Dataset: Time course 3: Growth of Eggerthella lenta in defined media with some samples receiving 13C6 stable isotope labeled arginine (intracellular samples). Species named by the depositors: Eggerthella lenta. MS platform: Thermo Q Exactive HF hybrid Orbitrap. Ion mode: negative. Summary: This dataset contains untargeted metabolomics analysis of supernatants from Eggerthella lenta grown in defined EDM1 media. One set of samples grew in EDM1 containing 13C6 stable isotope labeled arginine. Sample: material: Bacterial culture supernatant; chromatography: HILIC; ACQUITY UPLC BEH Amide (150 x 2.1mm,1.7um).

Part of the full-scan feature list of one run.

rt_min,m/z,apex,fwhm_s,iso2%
6.00,389.8110,7.8e3,13,-
6.00,233.1046,7.2e3,7,-
6.02,358.8467,1.4e4,60,-
6.02,190.8820,1.4e4,5,-
6.02,132.8408,1.0e4,5,-
6.02,146.9071,9.6e3,6,-
6.02,171.0664,7.4e3,14,-
6.03,187.8156,3.0e4,6,-
6.03,189.8125,1.7e4,6,-
6.03,160.8062,1.6e4,4,-
6.03,212.0214,1.6e4,8,-
6.03,162.8025,1.5e4,5,-
6.03,112.9645,1.4e4,6,-
6.03,192.9330,1.1e4,8,-
6.03,127.0149,9.3e3,12,-
6.03,251.0596,7.4e3,14,-
6.04,91.0200,5.2e4,5,-
6.04,187.9095,3.5e4,5,-
6.04,212.0635,1.3e4,8,-
6.04,210.0596,8.5e3,27,-
6.05,148.0438,3.2e4,108,-
6.05,132.8954,1.3e4,34,-
6.05,128.0624,1.1e4,5,-
6.05,162.8471,8.7e3,9,-
6.05,114.9898,8.0e3,23,-
6.05,210.8676,7.6e3,8,-
6.07,321.9038,3.2e4,56,-
6.07,213.8795,2.0e4,10,-
6.07,381.9151,1.3e4,41,-
6.07,165.8366,1.2e4,26,-
6.07,260.9163,1.0e4,24,-
6.07,192.8558,1.0e4,17,-
6.07,390.8373,7.9e3,20,-
6.08,189.8090,2.1e4,7,-
6.08,162.8001,2.0e4,7,-
6.08,233.9362,1.1e4,27,-
6.08,62.9853,1.1e4,49,-
6.08,161.8759,9.1e3,6,-
6.09,128.8781,6.3e4,5,-
6.09,187.8514,2.1e4,36,-
